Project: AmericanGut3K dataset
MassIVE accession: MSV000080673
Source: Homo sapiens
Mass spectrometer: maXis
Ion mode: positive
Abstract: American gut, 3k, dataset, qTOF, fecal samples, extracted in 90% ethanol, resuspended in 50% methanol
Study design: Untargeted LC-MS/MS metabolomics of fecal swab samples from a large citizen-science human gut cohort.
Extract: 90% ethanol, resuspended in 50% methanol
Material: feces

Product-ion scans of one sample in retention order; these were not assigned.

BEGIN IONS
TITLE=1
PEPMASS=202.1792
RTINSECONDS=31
83.075 5
102.090 19
121.062 9
123.118 7
128.949 6
135.947 5
142.050 8
146.962 6
154.123 6
179.117 12
184.966 7
197.122 6
200.078 7
202.179 100
END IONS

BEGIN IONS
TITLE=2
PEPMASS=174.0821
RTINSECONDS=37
128.934 45
128.981 41
129.060 34
146.958 48
150.014 100
157.084 36
167.945 31
END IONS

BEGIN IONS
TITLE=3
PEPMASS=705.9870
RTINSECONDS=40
187.057 6
215.057 8
230.103 9
250.980 8
268.923 6
270.988 7
326.111 6
398.995 7
455.978 9
465.946 6
500.792 12
545.164 9
582.004 7
585.960 6
595.283 9
602.025 36
609.010 9
622.028 8
644.012 100
645.008 13
657.450 6
688.824 10
END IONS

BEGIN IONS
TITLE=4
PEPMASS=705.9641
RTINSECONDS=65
198.072 7
227.924 5
248.918 11
254.924 6
261.955 7
316.937 7
391.967 6
459.001 5
502.793 11
526.668 6
533.552 7
557.561 7
559.933 7
577.974 5
582.013 25
602.030 10
603.024 7
644.012 100
645.012 27
654.827 6
669.989 5
685.977 6
END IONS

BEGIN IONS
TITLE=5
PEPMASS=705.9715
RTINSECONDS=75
304.810 4
310.934 7
313.972 5
327.400 8
331.955 15
353.949 4
405.869 7
427.834 4
455.946 6
517.771 5
561.996 8
571.758 5
582.020 5
602.024 25
603.005 5
634.977 6
636.587 4
643.949 13
644.012 100
645.038 14
646.015 5
705.980 71
END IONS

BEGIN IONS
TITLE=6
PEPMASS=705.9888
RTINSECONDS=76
80.949 8
83.060 6
84.910 5
157.140 8
206.962 5
229.983 7
287.875 8
287.943 7
360.954 11
391.127 6
448.987 7
473.957 5
539.989 6
588.934 6
602.014 12
626.841 6
644.005 100
644.827 7
645.010 12
646.036 5
676.874 7
690.492 6
END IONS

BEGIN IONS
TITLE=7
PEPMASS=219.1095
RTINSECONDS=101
125.985 19
158.995 20
194.946 35
199.949 20
203.950 29
204.085 26
217.103 100
219.112 69
END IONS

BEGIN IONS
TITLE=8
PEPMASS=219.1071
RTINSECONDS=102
97.993 29
131.006 24
132.973 29
166.981 25
194.943 32
217.059 17
217.101 62
219.110 100
END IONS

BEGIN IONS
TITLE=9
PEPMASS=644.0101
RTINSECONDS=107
142.018 3
247.939 2
249.897 3
261.896 2
272.931 2
367.029 2
393.963 2
403.852 2
480.915 2
539.993 5
540.151 2
546.847 2
582.027 2
602.020 4
604.019 2
641.003 16
641.519 6
644.012 100
END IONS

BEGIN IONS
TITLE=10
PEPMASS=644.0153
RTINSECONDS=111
185.978 3
238.195 3
243.937 5
246.908 2
346.886 4
458.923 2
518.006 2
521.993 3
524.735 4
537.960 2
540.018 3
544.993 3
558.091 3
583.748 3
602.016 10
603.032 2
618.182 2
622.882 2
637.912 2
638.161 3
641.007 11
644.014 100
END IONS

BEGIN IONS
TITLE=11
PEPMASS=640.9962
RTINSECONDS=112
214.926 58
270.002 39
287.951 53
298.964 37
310.012 33
317.994 44
414.958 63
417.922 37
466.815 33
470.810 30
500.983 30
507.073 30
512.834 58
518.007 35
546.753 30
578.806 39
578.992 32
637.969 47
641.001 100
END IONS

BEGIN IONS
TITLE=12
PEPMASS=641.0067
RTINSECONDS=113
189.984 29
271.934 32
279.034 27
282.160 29
330.015 23
331.950 23
408.094 26
414.964 18
421.026 19
424.909 18
440.963 27
490.781 20
521.675 29
561.407 22
569.323 33
578.262 20
584.781 20
602.016 20
621.857 33
622.006 20
637.308 31
641.004 100
END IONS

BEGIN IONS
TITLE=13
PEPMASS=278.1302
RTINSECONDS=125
157.094 8
167.973 12
204.974 7
208.032 9
213.922 16
217.093 10
218.076 11
259.114 100
260.118 14
268.875 10
271.748 6
272.998 6
274.932 11
END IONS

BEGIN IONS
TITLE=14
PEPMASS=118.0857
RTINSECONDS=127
96.512 11
118.085 100
END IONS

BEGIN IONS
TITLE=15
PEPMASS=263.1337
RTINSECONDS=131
169.083 4
232.266 6
261.130 100
263.134 39
END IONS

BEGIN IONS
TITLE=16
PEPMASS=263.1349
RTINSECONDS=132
261.129 100
263.134 31
END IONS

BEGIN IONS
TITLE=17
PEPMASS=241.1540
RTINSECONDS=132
88.943 10
89.061 100
90.063 38
133.012 8
133.084 38
134.089 38
135.094 17
151.094 16
152.098 11
177.120 31
178.121 22
195.119 10
196.120 12
219.130 5
227.964 11
239.140 11
241.151 23
END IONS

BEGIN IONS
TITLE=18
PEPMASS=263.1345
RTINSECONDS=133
261.130 100
263.134 25
END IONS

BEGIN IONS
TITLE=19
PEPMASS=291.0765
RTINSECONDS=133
95.015 7
114.998 9
118.996 5
120.939 9
133.016 10
159.078 6
163.026 5
177.043 13
193.012 5
195.014 7
201.988 8
206.036 5
219.028 16
220.038 6
221.065 15
231.079 13
232.087 7
236.968 5
251.089 6
288.987 6
289.088 100
291.078 79
END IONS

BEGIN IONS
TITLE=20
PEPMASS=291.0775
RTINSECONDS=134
121.094 7
133.021 5
145.018 6
171.135 8
177.050 8
203.907 11
212.915 4
221.065 8
231.079 12
233.063 6
244.964 12
250.958 5
270.973 5
273.072 8
275.059 6
289.086 100
291.080 76
END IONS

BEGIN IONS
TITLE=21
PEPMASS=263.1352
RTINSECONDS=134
261.092 5
261.130 100
263.136 30
END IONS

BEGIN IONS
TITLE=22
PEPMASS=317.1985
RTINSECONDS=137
87.045 100
89.061 18
149.866 6
159.048 6
175.095 60
176.098 9
177.110 13
179.025 10
190.972 5
219.119 9
249.883 10
251.081 9
263.090 7
263.150 40
264.154 13
271.113 5
281.157 8
299.170 6
303.139 5
END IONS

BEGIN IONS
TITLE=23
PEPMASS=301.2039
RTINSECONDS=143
89.060 28
133.086 24
177.111 14
283.174 100
284.177 14
END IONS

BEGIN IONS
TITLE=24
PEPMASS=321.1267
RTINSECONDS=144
319.136 100
321.130 31
END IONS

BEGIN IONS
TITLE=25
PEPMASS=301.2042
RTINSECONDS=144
89.060 24
133.085 24
177.111 14
283.174 100
284.177 14
END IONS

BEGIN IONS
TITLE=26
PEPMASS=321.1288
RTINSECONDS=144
261.130 7
319.135 100
321.130 14
END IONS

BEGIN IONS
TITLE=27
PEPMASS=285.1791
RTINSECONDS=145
89.061 100
90.063 18
133.086 80
134.088 22
177.111 23
178.114 8
195.122 7
196.125 4
239.149 7
240.146 5
283.173 39
END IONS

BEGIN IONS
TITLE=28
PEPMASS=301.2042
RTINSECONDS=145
89.060 30
133.085 23
177.111 14
283.174 100
284.177 12
END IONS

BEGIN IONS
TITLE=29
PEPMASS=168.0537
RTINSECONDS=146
84.961 7
89.061 2
100.988 2
108.031 2
113.035 3
125.095 2
125.989 3
126.043 9
127.055 4
139.053 18
143.035 3
146.043 2
148.056 11
149.023 3
152.991 2
155.048 3
163.025 3
168.053 100
END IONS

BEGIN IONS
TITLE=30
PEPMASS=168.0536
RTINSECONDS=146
84.962 10
120.978 3
125.988 3
126.045 5
134.041 3
135.048 9
139.051 26
145.018 2
146.039 15
146.815 3
147.037 5
148.056 13
149.018 4
155.047 4
163.026 4
168.054 100
END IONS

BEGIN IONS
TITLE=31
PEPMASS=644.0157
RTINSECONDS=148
246.921 7
257.976 11
261.039 8
273.975 8
284.894 13
389.840 8
398.962 12
405.919 10
426.740 7
439.970 8
499.960 7
522.009 8
531.936 9
541.599 14
579.957 8
602.014 17
603.019 17
620.571 10
634.366 8
640.993 13
641.506 13
644.010 100
END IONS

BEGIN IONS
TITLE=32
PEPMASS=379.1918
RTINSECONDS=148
145.015 8
154.061 9
158.926 5
164.150 6
206.927 6
213.061 10
250.047 8
252.978 5
267.076 8
276.136 9
300.130 6
303.112 9
303.137 6
311.946 6
319.191 5
337.205 5
347.827 9
358.017 6
359.240 5
377.137 6
377.207 7
379.193 100
END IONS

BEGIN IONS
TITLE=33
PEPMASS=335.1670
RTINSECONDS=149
133.099 2
168.114 2
199.011 3
223.035 3
246.994 4
251.086 2
258.958 2
271.066 2
273.087 2
289.071 2
293.979 3
295.052 3
303.041 5
303.142 28
304.116 2
304.142 4
319.924 4
325.405 3
333.114 9
335.167 100
END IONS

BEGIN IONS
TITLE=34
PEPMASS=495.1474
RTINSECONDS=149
142.928 3
210.037 3
239.090 4
243.053 3
265.055 3
271.980 3
288.926 3
311.202 2
327.131 2
332.085 2
347.167 2
359.151 4
370.852 2
375.197 11
388.829 4
407.086 3
433.044 2
447.287 3
470.197 2
479.192 2
493.132 6
495.147 100
END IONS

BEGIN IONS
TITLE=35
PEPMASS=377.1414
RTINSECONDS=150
130.999 6
195.034 6
223.100 7
227.209 6
231.083 6
237.001 9
247.928 10
266.163 8
282.943 8
304.888 6
311.955 9
333.029 8
334.110 9
353.955 5
359.070 6
377.145 100
END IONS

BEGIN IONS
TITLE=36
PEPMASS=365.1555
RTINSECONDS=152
363.161 100
365.155 74
END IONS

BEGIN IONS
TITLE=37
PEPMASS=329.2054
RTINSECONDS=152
89.060 94
90.063 5
133.085 100
134.089 9
177.111 41
221.136 6
239.147 6
283.174 8
327.200 88
END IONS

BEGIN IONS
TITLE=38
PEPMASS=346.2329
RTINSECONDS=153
89.060 45
133.085 41
177.111 18
183.078 5
327.200 100
328.204 27
329.204 5
344.226 7
END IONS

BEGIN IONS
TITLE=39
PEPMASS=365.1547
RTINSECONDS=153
305.156 7
363.162 100
365.157 36
END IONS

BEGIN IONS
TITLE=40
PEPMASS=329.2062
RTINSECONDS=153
89.060 100
90.063 7
133.085 90
134.089 9
177.111 36
178.113 5
221.137 8
239.148 8
283.174 7
327.200 86
329.204 5
END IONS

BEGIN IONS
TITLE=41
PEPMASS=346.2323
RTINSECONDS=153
89.060 41
133.086 43
134.089 4
177.111 19
221.137 5
283.173 4
327.201 100
328.204 26
329.205 5
344.227 6
END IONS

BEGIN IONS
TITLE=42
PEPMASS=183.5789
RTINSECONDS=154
97.967 6
113.036 4
113.964 9
119.000 6
123.081 6
126.042 18
135.047 5
139.052 37
141.959 11
145.016 11
148.056 16
149.060 5
152.058 9
152.978 4
159.973 5
161.065 100
163.028 28
163.062 5
177.043 6
181.035 5
END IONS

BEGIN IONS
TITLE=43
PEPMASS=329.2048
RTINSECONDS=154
89.060 90
90.064 4
107.071 5
133.086 100
134.088 9
177.110 40
221.140 7
239.150 5
283.174 7
327.200 100
329.206 5
END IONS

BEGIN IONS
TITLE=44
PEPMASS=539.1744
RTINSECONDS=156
103.042 2
121.098 2
124.996 2
155.060 2
176.067 2
281.099 2
310.132 2
315.173 2
322.940 2
350.041 3
389.060 2
419.227 8
420.227 3
438.241 3
496.931 3
504.507 2
517.199 3
523.271 4
536.119 2
537.116 2
537.211 5
539.175 100
END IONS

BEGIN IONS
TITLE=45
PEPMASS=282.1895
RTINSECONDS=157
89.060 39
133.085 35
134.076 5
134.093 6
135.096 5
136.904 4
149.134 6
151.066 4
164.026 7
177.018 4
177.114 33
199.169 4
263.137 4
265.160 36
266.167 4
270.800 3
273.990 3
282.188 100
END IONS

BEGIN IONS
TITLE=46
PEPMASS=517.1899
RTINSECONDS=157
89.060 7
255.051 9
299.097 6
386.059 7
396.048 5
400.086 7
415.999 6
431.524 7
432.278 6
436.285 9
437.236 100
438.240 37
439.239 14
440.260 12
441.075 5
441.187 6
441.315 7
447.029 7
459.086 7
468.779 13
479.889 5
515.226 16
END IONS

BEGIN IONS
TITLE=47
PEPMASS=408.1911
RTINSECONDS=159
183.085 3
193.012 3
231.080 3
305.156 6
319.145 3
331.173 3
332.191 3
341.880 3
349.188 4
363.161 14
389.043 3
408.192 100
END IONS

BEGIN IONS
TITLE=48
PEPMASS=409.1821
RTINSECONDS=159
407.187 100
409.183 85
END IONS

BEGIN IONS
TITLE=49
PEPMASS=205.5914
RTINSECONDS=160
117.037 4
119.079 6
126.042 5
129.893 4
135.051 4
139.051 44
145.016 16
148.057 8
161.064 100
163.025 41
163.058 5
177.046 4
181.038 10
183.077 93
185.076 5
189.041 10
196.083 5
END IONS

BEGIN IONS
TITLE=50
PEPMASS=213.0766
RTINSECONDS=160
107.067 7
117.069 11
132.037 9
133.056 8
133.962 10
138.035 21
139.117 12
147.037 47
148.058 12
152.062 10
157.102 7
158.919 7
160.043 8
160.987 15
177.041 15
178.988 15
182.066 10
190.073 10
191.064 10
195.057 8
207.058 9
213.077 100
END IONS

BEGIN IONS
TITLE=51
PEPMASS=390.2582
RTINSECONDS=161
89.060 35
133.085 36
177.111 19
221.137 5
371.226 100
372.230 23
373.232 5
388.254 16
END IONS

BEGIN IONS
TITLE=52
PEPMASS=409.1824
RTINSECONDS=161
349.182 11
407.188 100
409.185 19
END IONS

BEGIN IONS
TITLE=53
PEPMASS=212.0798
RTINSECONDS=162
113.036 5
115.006 4
125.034 9
126.043 7
132.978 6
134.982 5
139.050 8
147.039 6
148.004 6
148.058 16
152.984 6
161.067 30
167.960 8
168.051 7
168.944 5
174.999 4
183.079 32
190.069 5
206.939 5
207.057 11
208.060 5
212.081 100
END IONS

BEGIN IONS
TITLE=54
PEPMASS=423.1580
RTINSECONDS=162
189.042 3
207.050 7
251.078 4
277.095 4
305.159 4
363.165 10
365.161 4
421.166 79
423.157 100
END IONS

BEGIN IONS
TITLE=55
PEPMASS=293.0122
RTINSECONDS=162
87.042 6
102.090 6
123.116 12
131.086 4
145.053 7
172.033 7
173.122 6
193.120 6
197.040 8
202.111 14
206.152 9
214.062 7
222.945 4
225.039 8
238.009 5
246.065 4
251.094 6
274.103 5
290.009 4
291.163 5
293.011 100
END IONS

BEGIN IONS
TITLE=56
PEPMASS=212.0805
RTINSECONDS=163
84.956 8
121.066 9
139.049 24
145.022 9
148.058 9
148.085 7
152.057 8
160.046 11
161.063 24
163.021 9
163.851 4
183.076 11
184.980 6
195.124 7
207.052 6
212.080 100
END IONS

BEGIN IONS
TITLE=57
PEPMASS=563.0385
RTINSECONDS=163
156.011 7
271.029 10
293.013 100
294.016 13
295.008 9
311.020 10
481.264 9
END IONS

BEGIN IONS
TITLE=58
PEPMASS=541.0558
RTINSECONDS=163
156.011 52
271.031 100
272.033 12
273.027 9
END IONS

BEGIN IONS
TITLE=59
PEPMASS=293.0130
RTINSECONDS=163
81.070 6
123.119 5
124.120 4
134.993 3
146.948 3
160.006 3
161.129 3
178.995 3
193.134 9
202.108 6
206.923 5
231.995 3
235.101 2
250.188 4
267.050 3
293.013 100
END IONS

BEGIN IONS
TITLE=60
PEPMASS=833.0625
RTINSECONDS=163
293.012 100
294.013 11
295.009 8
311.024 5
563.040 16
564.039 4
END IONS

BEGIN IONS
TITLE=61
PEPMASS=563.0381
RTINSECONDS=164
156.012 5
293.012 100
294.016 12
295.009 10
311.019 5
END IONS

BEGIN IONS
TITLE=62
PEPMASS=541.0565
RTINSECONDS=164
156.011 46
271.030 100
272.033 18
273.028 9
END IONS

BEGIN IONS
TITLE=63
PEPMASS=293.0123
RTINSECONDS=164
108.046 8
123.116 8
145.045 14
193.143 21
202.101 7
209.051 6
224.029 8
226.052 5
227.098 4
236.993 6
293.011 100
END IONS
